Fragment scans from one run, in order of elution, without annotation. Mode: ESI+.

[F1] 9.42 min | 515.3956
mz,intensity
81.0696,54
83.0856,41
149.0144,44
185.0316,55
187.1492,47
223.0497,85
231.1480,48
233.1402,49
250.0903,41
312.6989,44
313.2054,74
331.2142,141
342.2653,40
350.2600,999
350.3068,63
350.7620,273
351.2669,120
352.1675,45
354.2519,49
359.2701,155
359.7791,70
370.7665,41
387.2361,86
388.2382,39
400.1993,48
444.2408,47
506.3693,49
513.3566,156

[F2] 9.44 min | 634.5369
mz,intensity
118.9975,41
170.9935,36
175.0696,41
175.1583,69
184.0727,64
214.0153,38
235.1207,38
243.0804,49
304.2632,362
305.2603,164
306.2426,58
314.1115,38
327.1401,44
349.2251,41
351.2281,165
352.2271,39
353.2252,67
353.2679,999
354.2692,226
355.2800,49
367.1896,40
407.1671,44
407.3061,39
505.2785,41
518.3231,44
599.4005,44
631.4560,89
632.4531,39

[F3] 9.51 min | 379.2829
mz,intensity
95.0165,62
124.0631,59
127.1109,64
151.1390,51
166.0647,72
177.1624,72
184.0731,68
193.0905,57
198.9653,49
203.0372,68
206.1181,96
211.0694,62
220.1460,68
265.1490,60
266.1081,49
267.0455,83
280.8769,60
296.1126,57
298.1261,96
308.1200,49
311.1827,76
337.0726,77
343.1851,85
349.1953,81
355.8691,79
376.8307,91
377.3354,193
379.2802,999

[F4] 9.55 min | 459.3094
mz,intensity
107.0887,57
120.9760,53
137.9685,61
144.1008,51
173.0052,53
181.1048,60
182.0355,64
185.9895,71
202.0839,49
205.1200,56
211.1495,53
219.0767,56
224.0587,51
227.0275,50
239.1202,47
245.1414,58
298.0592,51
343.1519,61
343.1967,127
356.1635,63
359.2963,57
383.1518,93
413.1890,50
419.1868,75
425.0738,54
456.4048,131
457.2096,64
459.3075,999

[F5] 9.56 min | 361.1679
mz,intensity
100.0673,170
121.0990,177
128.9817,139
137.0522,136
150.9803,166
154.9722,133
160.9958,190
170.9980,156
177.0227,136
178.9911,133
186.0228,146
193.0165,122
198.9799,245
201.0054,180
208.0137,139
211.0307,269
217.0411,160
221.0800,150
223.0287,248
225.0479,309
229.0401,248
235.0745,150
237.0423,150
281.0978,126
359.1722,231
359.2308,177
359.3395,197
361.1696,999

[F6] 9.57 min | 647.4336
mz,intensity
119.0173,106
125.0018,76
137.0638,76
173.1969,55
174.0971,48
183.0771,46
184.0751,391
194.9760,53
222.0578,49
249.9225,67
259.0215,46
307.8321,55
327.2286,142
343.1438,121
343.1957,999
344.1979,442
345.1656,52
345.2120,56
347.1438,57
347.1844,60
361.2054,484
362.2047,165
363.2191,46
451.2928,49
497.2169,48
569.3021,52
645.3023,49
645.4981,59

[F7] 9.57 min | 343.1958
mz,intensity
77.0092,57
93.0728,70
95.0881,76
96.9200,57
118.1608,27
119.0720,63
136.0926,74
145.1016,57
161.0795,78
165.0184,57
169.0678,80
175.0418,36
178.0297,84
198.1398,118
211.0865,36
212.0697,95
221.1708,95
241.2554,44
267.0295,51
299.8908,51
301.1006,67
302.0973,48
313.0782,38
341.0288,74
341.2109,38
341.2505,48
343.1969,999

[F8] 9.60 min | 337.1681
mz,intensity
131.0009,63
139.0076,46
140.9849,65
143.0024,50
153.0182,46
165.0266,53
170.9969,174
174.9917,191
179.0127,46
182.9965,53
183.0332,48
185.0128,181
186.9865,49
189.0046,259
191.0038,70
199.0001,56
203.0016,87
203.0198,90
213.0494,44
225.0426,80
227.0410,45
239.0272,55
239.0597,119
241.0573,59
253.0716,48
257.0679,52
263.2463,46
337.1699,999

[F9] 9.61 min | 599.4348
mz,intensity
93.0702,15
97.1013,14
133.1013,11
138.0529,11
165.0680,12
165.1671,11
216.1099,11
247.0975,11
285.1252,12
295.1179,13
297.1247,19
315.1848,10
319.1947,370
320.1159,13
320.1986,63
321.2510,17
337.2068,999
338.2085,285
339.1857,10
339.2135,32
355.2163,186
372.2397,10
379.2840,19
424.2778,13
466.2026,13
561.3511,26
596.5237,11
599.4338,90

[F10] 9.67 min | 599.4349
mz,intensity
93.0973,26
101.0692,30
135.9772,34
147.0258,22
173.0640,25
200.0431,23
210.0708,26
228.0939,26
272.0869,22
282.2126,24
295.1841,30
319.1992,405
320.2017,27
321.2568,28
326.6881,36
336.3388,27
337.2063,999
338.2115,154
339.2164,42
355.2232,90
356.2187,47
364.3049,23
379.2726,29
561.3565,30
563.3616,30
596.5278,25
597.3627,32
599.4277,136

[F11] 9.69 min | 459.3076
mz,intensity
82.0727,69
121.0987,87
134.9619,54
135.1151,59
149.1366,59
153.0060,69
161.1316,59
166.0883,87
183.0952,54
187.0270,59
211.0034,53
219.1425,49
221.0863,72
233.0788,57
247.1656,94
251.0686,57
286.0125,59
303.2394,79
311.8711,66
337.2164,77
347.0732,71
369.2438,80
391.2169,64
403.3747,54
426.2878,56
435.2697,53
457.2846,158
459.3089,999

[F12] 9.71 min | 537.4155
mz,intensity
95.0158,462
97.1016,855
109.1034,560
125.0626,363
143.0868,492
174.0145,409
186.1327,379
217.1331,363
221.1561,538
233.1900,363
279.2354,605
283.2041,386
303.3002,348
307.1089,401
311.1262,363
316.0400,431
345.2796,681
357.2358,371
371.1005,825
457.4057,439
471.3844,379
503.4115,492
504.4167,568
519.3972,999
521.4276,462
534.3486,454
535.3261,954
535.3967,454

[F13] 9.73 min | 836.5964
mz,intensity
86.0960,34
124.9995,78
131.0869,26
137.0135,21
146.9782,23
183.8624,23
184.0742,999
185.0775,54
185.1008,49
244.8710,19
321.9209,20
417.1650,21
457.1255,20
529.3231,36
621.1138,22
642.3811,25
759.7517,20
802.5252,95
803.5333,79
804.5965,23
807.9980,36
818.5870,21
820.5488,124
821.5577,52
832.4631,20
832.5693,31
833.5606,31
836.6053,243

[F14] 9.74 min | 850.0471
mz,intensity
149.9476,24
178.0131,27
184.0737,322
185.0809,32
203.9108,27
227.9246,43
232.9222,26
245.9374,24
254.9754,26
298.9154,26
376.2300,28
411.9384,25
451.9531,32
460.1852,27
461.0034,25
486.1367,21
496.3392,22
519.2516,35
543.9579,61
695.9824,31
717.3820,25
756.5617,34
792.5127,23
807.9173,26
808.0029,999
808.9980,204
809.9973,24
850.0473,171

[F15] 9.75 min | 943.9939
mz,intensity
132.9908,197
143.0129,150
184.0733,189
205.0997,161
218.1484,205
247.8857,216
285.0070,138
300.7127,138
311.0493,165
353.2614,145
388.2177,157
396.1915,173
413.2027,315
413.9640,142
423.1225,142
505.2981,173
514.3723,228
523.2948,228
583.3707,138
595.3362,173
601.3411,153
619.2489,142
644.3591,150
668.0363,173
680.3051,189
807.2643,197
830.5115,150
943.9905,999

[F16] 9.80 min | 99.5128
mz,intensity
83.9955,67
88.0022,454
89.0032,460
97.0083,999
98.0086,251

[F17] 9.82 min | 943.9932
mz,intensity
140.0723,125
154.0605,125
184.0771,233
245.2253,125
255.9503,114
267.1228,103
281.0894,125
284.8144,127
319.1921,92
372.7180,114
425.2894,100
432.1508,111
438.2137,116
446.3492,97
475.2953,130
501.2921,135
529.2412,89
583.2740,95
586.9933,89
591.2622,103
609.5780,95
622.1214,92
696.4305,130
751.0975,100
784.6172,92
905.7513,100
940.5309,92
943.9885,999

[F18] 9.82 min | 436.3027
mz,intensity
132.1022,76
138.9915,85
142.0318,87
151.0550,97
171.0116,69
177.0898,78
179.1092,74
184.0739,122
203.0197,97
215.0829,94
231.2150,74
251.1983,186
251.7748,94
255.1070,127
262.8317,67
263.1547,101
274.8302,83
313.1750,69
317.1768,92
324.1928,115
374.1748,76
378.2429,83
389.3440,101
399.1886,104
429.7586,101
434.1880,71
434.7470,83
436.3033,999

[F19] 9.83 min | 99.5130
mz,intensity
78.9977,113
79.9963,211
89.0021,128
89.9473,51
93.0034,190
97.0095,999

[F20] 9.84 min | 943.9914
mz,intensity
97.0280,115
104.1089,76
184.0719,166
189.1279,113
205.0920,93
261.1940,105
339.1868,88
344.1888,108
351.0743,76
372.6591,88
377.2295,91
389.1260,88
427.3254,76
454.1489,95
570.2175,98
597.8553,76
650.3205,91
661.1143,115
672.2448,83
681.1849,78
750.7015,98
756.4839,83
761.3891,108
789.7361,81
804.5722,81
860.5623,83
941.3462,78
943.9871,999

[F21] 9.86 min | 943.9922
mz,intensity
125.0996,79
184.0745,361
184.1559,84
213.0111,89
269.1491,89
279.2343,106
337.8699,77
389.2467,121
439.2794,79
477.3597,136
478.5057,84
551.1812,84
559.3298,87
584.9552,82
593.7895,87
597.3654,153
600.2314,82
620.2019,136
632.4064,84
654.3764,77
670.2076,84
673.0952,104
679.4304,146
693.2894,106
696.0228,101
855.0014,87
860.5505,77
943.9929,999

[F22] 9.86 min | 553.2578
mz,intensity
93.0158,39
95.0862,59
117.9617,65
153.0689,40
159.1172,49
166.0330,44
176.0015,40
192.0526,43
248.9142,41
256.1972,39
277.1689,43
329.1381,50
373.1091,39
426.3550,50
434.7525,42
437.3077,53
449.0963,39
490.3781,45
507.4948,50
527.9890,125
528.9908,65
536.9923,128
537.9926,81
538.5195,50
539.5054,40
550.3741,61
550.6272,72
553.2579,999

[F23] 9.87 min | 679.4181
mz,intensity
83.8888,5
112.1186,5
148.0872,6
153.0968,6
163.1144,9
179.1084,7
184.0726,22
219.1750,12
263.2210,6
269.0342,5
302.0652,6
309.1618,6
317.1443,10
324.1888,12
348.7014,7
365.1622,5
379.2850,7
416.1768,8
460.4868,5
529.3071,5
537.4475,5
546.3195,9
616.3990,8
662.5798,5
676.4114,6
677.4010,57
677.9058,6
679.4193,999

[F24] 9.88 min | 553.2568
mz,intensity
80.9491,72
83.0491,47
95.0090,39
95.0878,34
115.9634,41
117.9613,56
133.9755,36
133.9961,35
185.9514,46
213.1454,37
225.0413,37
225.0626,35
237.0213,39
246.1116,40
248.9201,41
253.1040,45
295.9029,52
321.9293,65
342.9716,49
424.2961,35
435.3629,49
498.5038,47
527.9968,97
528.4909,58
536.9973,215
537.9937,49
539.4941,35
553.2579,999

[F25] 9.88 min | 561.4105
mz,intensity
79.0564,90
160.1223,105
164.8842,112
175.1115,102
192.1478,97
197.1010,100
205.0584,112
225.1857,141
228.1871,95
264.2036,87
264.2417,122
268.9107,107
295.1807,95
326.2054,92
337.2460,102
339.1787,114
342.2554,100
351.1609,114
369.1871,109
521.2670,97
522.9326,95
536.1730,95
557.0080,90
558.4644,129
559.1459,109
559.3947,999
559.4849,102
561.4105,933

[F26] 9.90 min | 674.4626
mz,intensity
147.1163,214
149.0065,127
163.1180,349
184.0724,999
211.1234,115
219.1776,271
261.1341,191
267.1254,534
303.2166,136
323.1851,768
324.1823,121
379.2556,214
415.1719,312
416.1814,170
471.2454,179
472.2480,170
489.2552,372
527.3014,552
528.2972,251
529.3081,118
545.3142,886
546.3163,315
553.3561,130
569.4442,127
601.3668,182
617.3864,121
637.4464,205
657.4114,121

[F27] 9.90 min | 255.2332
mz,intensity
82.9438,97
95.0868,161
101.0604,68
115.9523,87
121.1007,97
121.9547,97
148.9685,132
168.0255,93
174.8971,106
179.1239,155
184.1344,93
195.0962,84
195.1440,45
195.2146,164
204.9943,106
214.8121,74
224.0893,116
230.0777,81
231.0657,145
233.9033,100
234.9036,87
251.9121,103
255.2355,999

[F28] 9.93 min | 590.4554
mz,intensity
104.1057,358
109.1048,107
115.9629,110
125.0017,183
184.0757,687
187.1455,107
188.1478,134
199.0390,110
255.1208,140
262.8445,107
264.9276,159
268.0937,125
275.2125,131
277.2196,110
310.3804,107
315.2008,116
361.2314,140
379.3969,147
391.2817,107
436.7773,113
474.2425,192
509.2547,131
523.2323,241
533.3046,116
573.4437,131
588.4286,232
588.4755,110
590.4601,999

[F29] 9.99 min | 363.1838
mz,intensity
132.9978,220
145.0141,163
151.0022,180
152.9979,299
156.9855,308
158.9814,154
166.9982,154
168.9795,220
174.9931,269
179.0184,242
183.0204,154
185.0080,185
185.0600,251
190.9961,233
191.0385,154
195.1374,172
204.0284,189
213.0465,334
215.0389,189
227.0494,172
229.0341,273
235.2385,158
265.0687,352
267.0894,158
306.2491,167
329.2554,172
341.9493,176
363.1844,999

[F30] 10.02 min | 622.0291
mz,intensity
95.0853,30
118.9738,24
168.0094,23
184.0717,51
212.9106,25
227.9919,22
243.9339,29
246.9196,47
247.9353,33
268.9250,25
269.9350,24
274.9361,39
285.9555,41
289.9406,46
292.9215,23
316.9485,22
331.9553,49
393.9762,64
411.9810,26
415.9730,37
435.3894,23
455.9962,34
476.0092,33
477.9978,39
540.0031,125
558.0222,66
559.0222,26
622.0307,999

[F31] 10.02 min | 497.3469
mz,intensity
111.0390,48
115.0381,45
128.9844,52
139.1469,49
169.1059,52
181.0034,46
184.0740,201
199.0222,324
214.9360,49
217.0300,60
229.1936,59
296.2260,46
324.2482,45
345.1461,46
351.3125,45
407.3556,60
409.2488,48
423.3536,63
441.3096,47
441.3664,86
442.3466,49
443.3898,45
458.3687,51
459.3837,170
461.3279,57
483.3529,51
495.7702,51
497.3451,999

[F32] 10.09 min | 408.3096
mz,intensity
81.0184,463
82.0218,26
94.0282,108
108.0420,74
113.0103,29
122.0581,45
124.0400,72
136.0770,36
150.0744,26
164.1089,66
178.1197,67
184.0740,32
192.1382,33
206.1506,151
220.1709,86
221.1771,409
222.1801,114
236.1639,337
237.1683,37
248.1680,46
250.1787,999
251.1816,196
266.1725,367
267.1757,91
362.3047,84
363.3047,35
406.2877,136
408.3053,33

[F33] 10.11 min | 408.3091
mz,intensity
81.0186,252
94.0277,103
122.0596,39
124.0321,27
136.0746,56
138.0535,40
150.0889,39
164.1048,62
165.1116,49
169.0323,23
178.1207,119
184.0746,45
191.1443,36
206.1531,104
207.1538,23
220.1643,30
221.1756,285
222.1805,106
236.1618,325
237.1687,36
238.1678,24
250.1789,999
251.1842,65
252.1874,53
266.1734,202
267.1672,22
362.3055,72
406.2910,98

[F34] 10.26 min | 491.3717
mz,intensity
97.0870,73
99.0829,65
112.0826,69
143.0099,77
184.0724,131
184.9517,126
186.9473,274
188.9289,68
193.1704,94
199.0602,65
217.2050,73
232.0417,65
237.1631,82
245.2092,71
247.1705,69
253.1469,77
319.2296,95
319.2692,65
322.2515,71
363.7187,77
439.3544,89
451.2167,94
457.3619,71
459.2908,69
475.3842,203
489.3471,173
489.3945,92
491.3726,999

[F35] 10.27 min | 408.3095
mz,intensity
81.0190,525
94.0267,88
113.0069,54
122.0556,64
123.1152,49
142.0525,49
150.0909,99
164.1066,104
178.1302,66
196.1153,49
206.1497,58
221.1774,363
222.1810,70
236.1621,642
237.1666,98
248.1649,54
250.1776,999
251.1895,145
253.1668,57
266.1744,201
267.1799,92
296.1859,60
321.2046,90
339.2267,141
357.2457,66
362.2942,56
406.3274,54
408.3054,59

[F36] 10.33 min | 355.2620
mz,intensity
97.0449,23
97.1020,19
109.1016,36
111.1173,18
127.1456,24
137.0592,34
180.9575,22
181.0821,32
193.1227,22
199.1712,27
217.0353,23
239.1327,22
258.2303,19
265.2513,67
284.2368,21
284.2702,19
311.3034,28
323.3092,22
325.0183,21
331.2986,27
333.2946,27
335.2146,27
339.1772,23
349.3138,26
353.1306,35
353.1857,19
353.2833,396
355.2635,999

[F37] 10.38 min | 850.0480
mz,intensity
86.0946,43
175.9862,45
184.0744,661
185.0747,82
185.9561,48
210.9173,64
227.9317,44
234.9660,55
245.9359,132
253.1195,49
297.9340,58
299.9286,46
357.9419,55
431.9456,57
489.3570,71
491.3175,43
491.3650,222
492.3794,139
493.3419,67
493.3745,56
675.9731,91
676.9701,46
807.9252,80
807.9992,999
809.0051,220
809.9808,63
848.4873,50
850.0385,176

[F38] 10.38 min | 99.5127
mz,intensity
88.0045,642
89.0001,257
97.0101,999

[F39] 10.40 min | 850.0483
mz,intensity
165.9419,39
184.0746,326
191.1081,44
209.1206,62
245.9289,40
246.9286,34
299.9344,38
321.2381,54
381.3004,50
431.9594,35
451.9487,39
489.2975,33
489.3572,182
490.2817,46
490.3568,59
491.3709,254
492.3766,47
493.3280,48
493.3709,38
523.9495,67
543.9630,55
675.9763,75
773.5341,43
775.5270,36
807.9997,999
809.0044,110
810.0154,73
850.0473,157

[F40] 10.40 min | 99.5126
mz,intensity
79.0001,123
88.0047,461
90.9742,60
91.0781,60
91.1059,82
97.0106,999
98.0066,104

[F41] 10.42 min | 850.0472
mz,intensity
184.0748,427
211.1326,39
227.9281,51
236.9619,47
245.9411,40
248.9137,37
321.2413,33
381.2992,45
411.9413,32
431.9603,33
489.3529,167
490.3784,48
491.2020,47
491.3686,89
493.3803,40
494.3257,34
496.3515,36
497.3574,70
623.3730,40
669.4692,32
675.9819,95
808.0010,999
809.0120,155
811.0149,41
828.5452,55
832.5802,37
846.5906,47
850.0540,168

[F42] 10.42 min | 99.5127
mz,intensity
79.0191,172
83.9973,252
88.0070,281
92.9574,143
97.0104,999
98.0120,206

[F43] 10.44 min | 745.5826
mz,intensity
109.1011,55
184.0741,102
241.0264,56
267.2720,74
341.3077,317
360.3229,63
381.2990,693
382.3030,999
383.3059,758
384.3042,102
386.2868,56
387.2751,571
387.7776,361
388.2752,467
388.7760,181
389.2806,102
389.7327,49
407.7921,46
408.2904,67
415.2368,50
433.2485,70
435.2383,87
436.2556,56
566.4288,322
566.9302,245
567.4324,191
567.9330,118
568.9268,49

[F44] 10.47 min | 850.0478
mz,intensity
86.0962,35
124.9982,25
153.0061,28
155.0030,51
184.0749,462
211.1334,28
212.9158,45
225.9363,29
227.9272,45
245.9421,32
246.9211,28
317.9380,35
359.9516,26
411.9414,27
431.9425,32
489.3495,36
493.3189,47
495.3366,26
543.9630,44
563.9779,50
669.4666,41
808.0009,999
809.0035,193
828.5363,39
829.5425,32
846.5424,45
847.4464,31
850.0471,223

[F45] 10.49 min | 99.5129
mz,intensity
79.9951,127
86.1125,30
88.0076,97
89.0031,72
97.0115,999
97.1170,61
98.0077,254

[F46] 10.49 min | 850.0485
mz,intensity
167.9375,42
182.9791,29
184.0738,545
185.0095,25
185.0816,53
212.9244,26
228.9140,54
247.9331,44
276.9765,29
294.9731,26
319.9555,39
359.9497,39
437.0137,37
450.9196,27
462.1314,25
482.1319,32
491.1795,32
563.9828,48
583.9810,33
652.5837,27
675.9728,54
807.9965,999
809.0034,281
810.0214,33
846.5535,50
846.6096,32
847.5390,35
850.0504,253

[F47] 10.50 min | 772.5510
mz,intensity
83.0866,14
86.0967,31
99.0816,16
109.1024,21
125.9966,17
184.0745,999
185.0763,56
186.0814,35
215.9675,13
224.9244,14
258.0680,16
259.0204,17
277.1651,13
279.8476,14
313.1948,13
332.2105,17
392.9286,13
398.3570,19
415.3264,17
559.3426,15
591.3163,14
603.8160,14
735.6160,16
752.5134,17
754.5353,358
755.5419,128
756.5454,27
772.5516,86

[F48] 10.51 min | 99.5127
mz,intensity
78.9993,416
79.9955,303
83.9969,238
84.9949,244
90.0025,226
93.9983,244
97.0113,999
98.0093,399

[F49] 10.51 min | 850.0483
mz,intensity
86.0945,21
125.0009,25
163.0138,22
184.0739,490
185.0790,76
227.9262,32
228.9085,23
236.9586,30
245.9347,30
246.1639,25
299.9273,32
350.8380,19
359.9420,53
523.9654,19
543.9663,31
575.3226,19
583.9641,26
592.0172,20
647.3868,20
655.9773,31
675.9888,40
808.0002,999
808.9127,20
809.0052,126
810.0072,56
815.6154,23
846.5553,35
850.0440,235

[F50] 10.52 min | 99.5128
mz,intensity
78.9991,194
80.9975,74
88.0050,635
88.9935,56
89.0076,68
93.1080,87
97.0104,999
98.0076,237

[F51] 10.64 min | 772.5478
mz,intensity
97.1026,14
123.0410,14
125.0027,47
143.0169,16
166.0607,16
184.0733,999
185.0766,62
190.8958,19
276.9443,16
279.1076,16
306.1100,16
327.2238,15
337.9479,14
439.9044,13
450.1795,15
538.3922,13
558.3225,13
611.4012,14
613.4611,16
693.9917,31
704.9474,16
736.0380,28
739.4728,16
754.4566,27
754.5416,274
755.5435,131
756.5436,63
772.5513,67

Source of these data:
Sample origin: Homo sapiens
MS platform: maXis 4G
Preparation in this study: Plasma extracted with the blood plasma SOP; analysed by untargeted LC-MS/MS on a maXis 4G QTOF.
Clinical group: liver cirrhosis
Material: blood plasma
Dataset: Nobel twin study blood plasma
MassIVE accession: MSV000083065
